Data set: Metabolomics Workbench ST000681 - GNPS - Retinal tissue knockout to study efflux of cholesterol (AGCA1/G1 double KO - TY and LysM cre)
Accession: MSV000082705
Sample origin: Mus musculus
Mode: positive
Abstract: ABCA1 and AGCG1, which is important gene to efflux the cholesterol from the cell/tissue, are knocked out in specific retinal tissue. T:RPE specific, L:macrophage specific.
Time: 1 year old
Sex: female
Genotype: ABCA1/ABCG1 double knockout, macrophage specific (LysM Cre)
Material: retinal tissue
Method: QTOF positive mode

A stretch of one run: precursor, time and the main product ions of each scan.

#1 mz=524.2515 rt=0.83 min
331.1305 [97]
377.0915 [50]
387.1968 [74]
395.1012 [175]
433.1527 [60]
451.1637 [999]
453.1680 [467]
467.1806 [247]
487.2811 [101]
507.2269 [86]
524.2544 [136]

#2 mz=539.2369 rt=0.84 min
331.1316 [136]
377.0928 [60]
387.1924 [89]
395.1029 [186]
433.1546 [90]
451.1644 [999]
453.1666 [267]
467.1841 [128]
487.2848 [56]
507.2234 [57]
524.2563 [135]
539.2418 [459]

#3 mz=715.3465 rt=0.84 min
301.1399 [41]
395.1013 [70]
437.1931 [999]
451.1628 [369]
453.1691 [108]
467.1815 [40]
524.2596 [50]
539.2410 [392]
715.3467 [107]

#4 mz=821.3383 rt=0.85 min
407.1820 [431]
437.1933 [975]
451.1646 [67]
453.1677 [999]
539.2404 [86]
715.3510 [49]

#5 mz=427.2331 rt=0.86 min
59.0627 [344]
119.0853 [169]
133.0652 [65]
135.0799 [155]
247.1339 [42]
261.1127 [43]
263.1290 [377]
304.3013 [53]
313.1201 [150]
369.1829 [124]
397.1999 [999]
414.2302 [449]
427.2355 [403]

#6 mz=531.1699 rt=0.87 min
435.1590 [55]
455.1702 [999]
455.2545 [155]
531.1688 [297]

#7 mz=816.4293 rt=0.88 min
119.0852 [58]
133.0648 [62]
251.1274 [249]
385.2022 [205]
402.2278 [172]
415.2097 [441]
432.2372 [157]
455.1678 [999]
455.2563 [132]
489.1219 [77]
531.1658 [762]
531.3226 [114]
816.4287 [97]

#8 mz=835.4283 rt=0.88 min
251.1278 [198]
385.2004 [150]
402.2279 [125]
415.2132 [380]
420.1873 [56]
421.2132 [887]
432.2364 [128]
437.1939 [999]
453.1642 [75]
455.1688 [337]
455.2497 [60]
531.1678 [364]
816.4456 [117]

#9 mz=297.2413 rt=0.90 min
133.0644 [999]
149.0224 [475]
150.0259 [328]
175.1356 [59]
206.0871 [73]
251.1282 [123]
251.1825 [115]
279.1941 [49]
279.2293 [49]

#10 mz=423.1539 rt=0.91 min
133.0640 [22]
163.0741 [76]
175.0151 [15]
227.0449 [29]
251.1281 [93]
287.0672 [55]
317.1189 [34]
343.1294 [370]
350.0968 [27]
360.1858 [20]
399.1956 [200]
406.1664 [35]
423.1567 [999]

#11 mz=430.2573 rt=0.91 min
88.1123 [150]
133.0646 [174]
251.1286 [55]
279.1235 [63]
343.1317 [159]
399.1936 [70]
406.1630 [42]
413.1940 [95]
423.1555 [999]

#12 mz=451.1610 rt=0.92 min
331.1288 [57]
395.1052 [73]
437.1945 [999]
439.1987 [262]
451.1628 [339]

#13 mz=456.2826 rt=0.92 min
59.0627 [185]
88.1116 [51]
156.1386 [42]
331.1299 [97]
377.0907 [46]
395.0999 [118]
437.1917 [999]
439.1980 [186]
439.2522 [53]
451.1606 [453]

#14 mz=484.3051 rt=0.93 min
88.1128 [632]
156.1376 [47]
331.1262 [58]
377.0969 [45]
395.1087 [100]
423.1571 [43]
437.1913 [999]
439.1972 [236]
451.1640 [334]
451.2101 [59]
456.1748 [434]
456.2627 [629]
484.3056 [924]

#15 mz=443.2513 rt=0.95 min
59.0622 [579]
119.0843 [84]
147.1151 [69]
426.3161 [72]
443.2535 [999]

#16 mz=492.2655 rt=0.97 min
59.0617 [42]
88.1118 [67]
161.1313 [81]
363.1729 [90]
419.2326 [50]
457.1714 [84]
457.2543 [999]
475.2993 [116]

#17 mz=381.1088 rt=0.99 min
274.2737 [423]
299.2587 [61]
365.1364 [999]
381.1106 [823]

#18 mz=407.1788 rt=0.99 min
274.2752 [265]
299.2621 [42]
365.1375 [739]
381.1104 [999]
407.1801 [482]

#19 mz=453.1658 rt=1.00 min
274.2739 [20]
299.2563 [5]
365.1368 [81]
381.1102 [105]
407.1778 [115]
407.2676 [6]
453.1677 [999]

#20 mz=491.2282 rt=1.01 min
59.0628 [94]
381.1100 [48]
407.1864 [55]
453.1695 [999]
481.1998 [467]
481.2602 [44]
481.3327 [41]

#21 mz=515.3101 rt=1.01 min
59.0626 [206]
453.1689 [149]
481.2004 [80]
491.2344 [96]
491.3114 [34]
497.3039 [12]
515.3131 [999]

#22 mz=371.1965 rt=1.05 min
59.0628 [659]
318.3008 [148]
321.2407 [90]
335.1254 [474]
351.0994 [999]
371.1986 [157]

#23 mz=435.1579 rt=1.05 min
119.0864 [23]
157.0982 [21]
159.1173 [22]
160.1218 [22]
234.1203 [33]
315.1360 [24]
318.2983 [61]
321.2453 [29]
335.1257 [266]
351.0988 [511]
351.2597 [33]
371.2023 [112]
401.1527 [35]
401.2069 [56]
401.2509 [53]
401.2894 [61]
435.1557 [999]

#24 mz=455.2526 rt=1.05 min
59.0628 [301]
335.1267 [119]
351.1000 [309]
371.1938 [54]
435.1570 [999]
455.2535 [275]

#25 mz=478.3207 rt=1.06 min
335.1270 [50]
351.0990 [79]
371.1891 [13]
401.2242 [17]
434.2595 [25]
435.1578 [288]
455.1654 [241]
455.2569 [96]
478.3212 [999]

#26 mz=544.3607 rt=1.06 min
88.1117 [51]
184.0722 [44]
434.2585 [50]
435.1600 [135]
455.1692 [104]
455.2477 [49]
478.3231 [999]

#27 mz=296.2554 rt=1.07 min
149.0230 [999]
205.0849 [104]
279.1566 [210]
296.2564 [119]

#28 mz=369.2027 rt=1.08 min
149.0229 [999]
205.0855 [135]
279.1614 [313]
296.2547 [235]

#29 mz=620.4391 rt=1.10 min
184.0726 [385]
550.3253 [53]
568.3403 [999]
603.4084 [82]
620.4359 [474]

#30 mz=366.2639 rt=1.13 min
88.1121 [999]
299.2592 [158]
300.2608 [67]
317.1137 [317]
337.2134 [155]
366.2651 [99]

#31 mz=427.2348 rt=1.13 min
59.0618 [739]
101.0579 [47]
119.0846 [157]
133.0623 [54]
187.1125 [65]
219.0551 [49]
245.2298 [59]
249.1810 [56]
263.2367 [102]
279.0914 [158]
281.2467 [123]
292.9905 [48]
299.2594 [586]
300.2594 [277]
317.1153 [999]
317.2831 [42]
337.1195 [69]
337.1588 [78]
337.1799 [89]
337.2130 [544]
349.2166 [79]
366.1530 [153]
366.2095 [68]
366.2417 [67]
366.2621 [439]
410.2952 [48]
427.2370 [534]

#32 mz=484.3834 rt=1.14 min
88.1118 [168]
133.0858 [132]
156.1370 [296]
177.1100 [60]
283.1716 [86]
299.2534 [96]
300.2588 [44]
317.1111 [171]
327.2026 [98]
337.2018 [50]
337.2204 [61]
366.2573 [80]
397.1977 [45]
423.3282 [185]
427.2205 [40]
427.2473 [140]
440.2775 [86]
440.3188 [51]
440.3521 [253]
440.3844 [59]
456.1669 [165]
456.2846 [999]
467.3506 [186]
467.3793 [70]
484.3827 [527]

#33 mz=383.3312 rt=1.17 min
59.0641 [73]
131.0882 [48]
133.0647 [214]
149.0277 [36]
159.1187 [46]
175.1363 [42]
199.0730 [58]
221.1179 [38]
231.1024 [76]
243.0574 [31]
245.2206 [43]
255.1387 [60]
256.2729 [36]
274.2758 [781]
297.2381 [50]
299.1561 [42]
299.2562 [110]
301.1393 [494]
311.1497 [44]
311.2392 [36]
311.2643 [51]
338.2376 [34]
355.1014 [45]
355.1211 [53]
355.1990 [99]
355.2264 [190]
355.3010 [86]
383.3293 [999]

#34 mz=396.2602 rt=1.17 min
89.0608 [42]
101.0603 [72]
133.0651 [60]
133.0831 [85]
239.1498 [141]
249.1082 [69]
255.1280 [69]
274.2739 [476]
301.1402 [408]
311.1504 [46]
311.1992 [79]
311.2651 [58]
355.1123 [67]
355.1548 [49]
355.2123 [105]
355.2432 [57]
355.2791 [79]
379.2400 [58]
379.3037 [245]
383.1472 [70]
383.2067 [110]
383.2320 [80]
383.3321 [999]
396.2610 [115]

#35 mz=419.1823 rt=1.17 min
59.0620 [22]
119.0834 [22]
120.0939 [32]
133.0629 [37]
135.0789 [39]
136.0857 [22]
149.0219 [31]
199.0736 [33]
231.0916 [20]
239.1507 [39]
256.2681 [24]
265.1353 [33]
274.2775 [108]
294.1979 [20]
301.1414 [128]
311.2612 [21]
338.2294 [25]
349.2861 [21]
355.2266 [50]
367.2856 [20]
379.3063 [180]
381.3034 [48]
383.1498 [26]
383.1726 [23]
383.2307 [26]
383.3284 [290]
396.1912 [24]
396.2628 [96]
396.3294 [53]
396.3491 [28]
399.2031 [98]
399.2484 [121]
416.2175 [188]
416.2778 [63]
416.3306 [70]
419.1811 [999]

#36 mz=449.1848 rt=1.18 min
59.0624 [59]
85.0309 [42]
117.0103 [69]
143.0843 [44]
144.0984 [54]
147.0178 [50]
147.1166 [41]
165.0283 [44]
243.0176 [207]
245.2267 [41]
274.2726 [65]
301.1411 [61]
353.1851 [57]
361.0918 [61]
379.3135 [84]
383.3318 [288]
396.3302 [55]
399.2018 [42]
399.2537 [51]
416.2076 [107]
416.3303 [75]
417.1535 [87]
419.1839 [999]
419.2695 [67]
419.3149 [74]
446.9219 [60]
449.1849 [593]

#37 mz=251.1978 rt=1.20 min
53.0392 [82]
59.0517 [999]
117.0957 [122]
119.0850 [41]
121.0253 [165]
121.0344 [83]
121.0988 [124]
133.0641 [325]
149.0245 [550]
149.0673 [183]
149.1362 [92]
159.1147 [47]
177.0547 [200]
191.1776 [278]
191.1948 [156]
215.1791 [275]

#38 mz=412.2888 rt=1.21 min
135.0791 [40]
199.0725 [202]
207.1006 [106]
263.1259 [164]
299.1623 [297]
301.1407 [71]
317.1145 [60]
395.2641 [79]
397.2024 [846]
399.1579 [40]
399.2489 [999]
399.3258 [83]
412.2889 [113]

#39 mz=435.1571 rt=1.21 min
119.0837 [31]
191.1149 [28]
199.0716 [46]
207.1005 [59]
263.1266 [80]
299.1616 [130]
301.1442 [56]
317.1156 [29]
395.2673 [75]
397.1992 [475]
399.2061 [78]
399.2506 [537]
399.3300 [24]
399.3569 [27]
412.2891 [67]
418.2144 [23]
435.1562 [999]

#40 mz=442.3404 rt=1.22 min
59.0570 [45]
175.1319 [41]
191.1192 [40]
299.1599 [79]
397.1994 [321]
399.2501 [257]
412.2076 [40]
412.2969 [45]
425.3112 [99]
435.1559 [999]
